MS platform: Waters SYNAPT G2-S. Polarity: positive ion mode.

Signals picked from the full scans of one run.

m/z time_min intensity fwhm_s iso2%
353.303 9.93 1.1e3 4 -
489.211 9.93 1.1e3 6 -
395.171 9.93 5.8e2 15 -
706.510 9.93 5.4e2 42 -
414.430 9.93 5.1e2 8 -
523.337 9.93 4.8e2 7 -
151.096 9.95 5.1e2 12 -
195.122 9.95 3.9e2 10 -
495.308 9.98 8.4e2 12 -
327.253 9.98 8.2e2 9 -
782.595 9.98 7.5e2 48 -
820.654 9.98 6.1e2 9 -
770.569 9.98 4.7e2 9 -
801.640 9.98 4.6e2 15 -
870.654 9.98 4.6e2 39 -
607.361 9.98 4.3e2 22 -
479.333 9.98 4.2e2 20 -
351.099 9.98 4.1e2 14 -
325.213 9.98 3.9e2 31 -
771.555 9.98 3.6e2 40 -
548.425 9.99 2.3e3 7 -
539.911 9.99 1.0e3 7 -
820.560 9.99 4.4e2 36 -
1078.820 10.01 5.3e2 7 -
550.416 10.01 4.1e2 9 -
827.627 10.01 3.6e2 10 -
705.502 10.03 1.0e3 12 -
733.538 10.03 1.0e3 7 -
663.453 10.03 5.1e2 11 -
891.664 10.03 4.2e2 16 -
743.577 10.03 3.8e2 13 -
712.605 10.03 3.8e2 13 -
591.384 10.03 3.7e2 15 -
759.547 10.03 3.7e2 7 -
640.587 10.03 3.6e2 23 -
871.737 10.03 3.5e2 37 -
689.481 10.04 6.9e2 5 -
789.634 10.04 6.8e2 10 -
691.489 10.04 6.5e2 17 -
839.289 10.04 6.4e2 6 -
823.316 10.04 6.2e2 14 -
719.515 10.04 5.7e2 10 -
717.561 10.04 5.7e2 8 -
551.503 10.04 5.6e2 8 -
701.531 10.04 5.4e2 12 -
748.555 10.04 5.4e2 21 -
550.419 10.04 5.0e2 15 -
309.279 10.04 4.8e2 92 -
735.515 10.04 4.5e2 9 -
787.621 10.04 4.4e2 19 -
801.631 10.04 4.3e2 7 -
689.528 10.04 3.9e2 30 -
775.621 10.04 3.8e2 6 -
175.133 10.04 3.7e2 7 -
887.709 10.04 3.5e2 8 -
690.536 10.04 3.5e2 9 -
566.390 10.06 7.3e2 8 -
693.527 10.06 5.7e2 20 -
826.622 10.06 5.6e2 51 -
820.646 10.06 5.5e2 42 -
732.584 10.06 5.4e2 7 -
717.507 10.06 4.9e2 18 -
482.405 10.06 4.5e2 53 -
665.387 10.10 5.0e2 35 -
621.373 10.11 1.4e3 6 -
311.295 10.11 1.3e3 6 -
605.404 10.11 9.0e2 6 -
427.281 10.11 6.7e2 12 -
469.331 10.11 4.3e2 20 -
435.198 10.11 4.3e2 25 -
621.361 10.13 5.6e2 60 -
827.646 10.13 4.2e2 63 -
891.680 10.13 3.6e2 16 -
789.600 10.13 3.5e2 15 -
714.587 10.15 7.1e2 11 -
577.334 10.15 6.5e2 25 -
353.033 10.15 4.4e2 32 -
726.541 10.15 4.4e2 12 -
820.567 10.15 3.7e2 9 -
215.126 10.16 4.9e2 47 -
273.167 10.16 4.1e2 14 -
443.255 10.16 3.8e2 12 -
693.536 10.16 3.8e2 7 -
839.285 10.16 3.7e2 36 -
1008.790 10.18 6.8e2 15 -
365.135 10.18 5.9e2 11 -
663.458 10.18 4.7e2 10 -
334.339 10.18 3.5e2 24 -
579.438 10.18 3.5e2 6 -
356.079 10.18 3.5e2 28 -
635.488 10.18 3.5e2 26 -
338.341 10.20 2.4e3 5 -
568.933 10.20 4.4e2 8 -
577.446 10.22 3.1e3 7 -
533.311 10.22 8.4e2 31 -
702.537 10.22 4.1e2 18 -
516.424 10.24 6.8e2 13 -
469.326 10.24 6.1e2 14 -
733.539 10.24 5.7e2 6 -
689.532 10.24 5.5e2 9 -
545.459 10.24 4.4e2 7 -
335.126 10.24 3.8e2 33 -
743.528 10.24 3.8e2 23 -
806.720 10.24 3.5e2 27 -
668.617 10.26 4.6e3 11 11
747.534 10.26 1.6e3 6 -
550.344 10.26 6.3e2 23 -
351.020 10.26 5.4e2 9 -
661.503 10.26 3.8e2 13 -
548.610 10.26 3.7e2 9 -
672.499 10.26 3.5e2 7 -
725.519 10.28 2.2e3 3 -
682.510 10.28 8.9e2 48 -
638.483 10.28 6.2e2 15 -
704.547 10.28 4.1e2 30 -
283.174 10.28 4.0e2 9 -
687.471 10.28 3.9e2 11 -
675.515 10.28 3.8e2 16 -
703.506 10.30 2.9e3 4 -
864.677 10.30 6.3e2 37 -
339.053 10.30 6.2e2 22 -
795.611 10.30 5.9e2 7 -
701.440 10.30 4.9e2 5 -
1009.793 10.30 4.5e2 17 -
744.546 10.30 4.4e2 25 -
439.191 10.30 4.2e2 10 -
680.505 10.30 3.9e2 7 -
839.290 10.30 3.7e2 7 -
681.493 10.31 4.3e3 4 -
511.354 10.31 2.2e3 7 -
351.015 10.31 8.9e2 7 -
719.516 10.31 4.9e2 7 -
814.593 10.31 4.3e2 25 -
473.399 10.33 1.9e3 7 -
430.971 10.33 4.2e2 23 -
436.036 10.33 4.2e2 44 -
812.586 10.33 3.5e2 15 -
659.481 10.35 4.9e3 4 -
638.393 10.35 4.2e2 86 -
637.467 10.36 5.2e3 4 -
420.344 10.36 2.1e3 4 -
871.651 10.36 4.3e2 17 -
615.454 10.38 7.7e3 4 -
271.060 10.38 7.4e2 14 -
462.290 10.38 7.1e2 91 -
523.340 10.38 6.3e2 5 -
875.577 10.38 4.7e2 16 -
639.485 10.38 4.2e2 25 -
584.931 10.40 7.9e2 4 -
732.516 10.40 7.6e2 10 -
726.541 10.40 6.3e2 9 -
453.438 10.40 4.0e2 12 -
761.576 10.40 3.8e2 12 -
571.428 10.42 6.5e3 3 -
859.597 10.42 1.1e3 6 -
792.579 10.42 5.2e2 7 -
507.363 10.42 4.8e2 5 -
236.168 10.42 4.3e2 48 -
638.607 10.43 1.2e3 12 -
562.914 10.43 8.9e2 5 -
522.599 10.43 6.5e2 12 -
677.510 10.43 5.2e2 32 -
379.192 10.43 4.5e2 23 -
739.580 10.43 4.5e2 13 -
313.186 10.43 4.4e2 50 -
483.219 10.43 3.7e2 23 -
549.414 10.45 5.3e3 4 -
540.900 10.45 2.1e3 4 -
859.606 10.45 1.6e3 13 -
1046.755 10.45 6.9e2 7 -
597.955 10.45 5.8e2 9 -
717.507 10.45 4.8e2 12 -
811.582 10.45 4.8e2 22 -
747.560 10.45 4.8e2 14 -
649.409 10.45 4.2e2 10 -
418.263 10.45 3.7e2 40 -
527.401 10.47 4.0e3 5 -
606.466 10.47 3.2e3 8 -
518.888 10.47 2.3e3 5 -
594.455 10.47 3.9e2 43 -
505.388 10.48 2.8e3 4 -
1002.728 10.48 1.4e3 9 19
497.377 10.48 1.2e3 6 -
992.745 10.48 1.0e3 6 -
514.534 10.48 8.0e2 5 -
291.141 10.48 4.5e2 16 -
948.718 10.51 1.6e3 5 -
483.374 10.51 1.4e3 6 -
1003.726 10.51 9.3e2 6 -
419.315 10.51 9.1e2 6 -
258.279 10.51 7.6e2 109 -
250.178 10.51 5.0e2 13 -
787.620 10.51 4.1e2 11 -
275.164 10.51 4.0e2 13 -
684.575 10.51 3.9e2 21 -
398.990 10.51 3.6e2 17 -
958.702 10.53 2.8e3 8 -
904.689 10.53 2.7e3 3 -
144.984 10.53 5.2e2 8 -
665.388 10.53 4.9e2 9 -
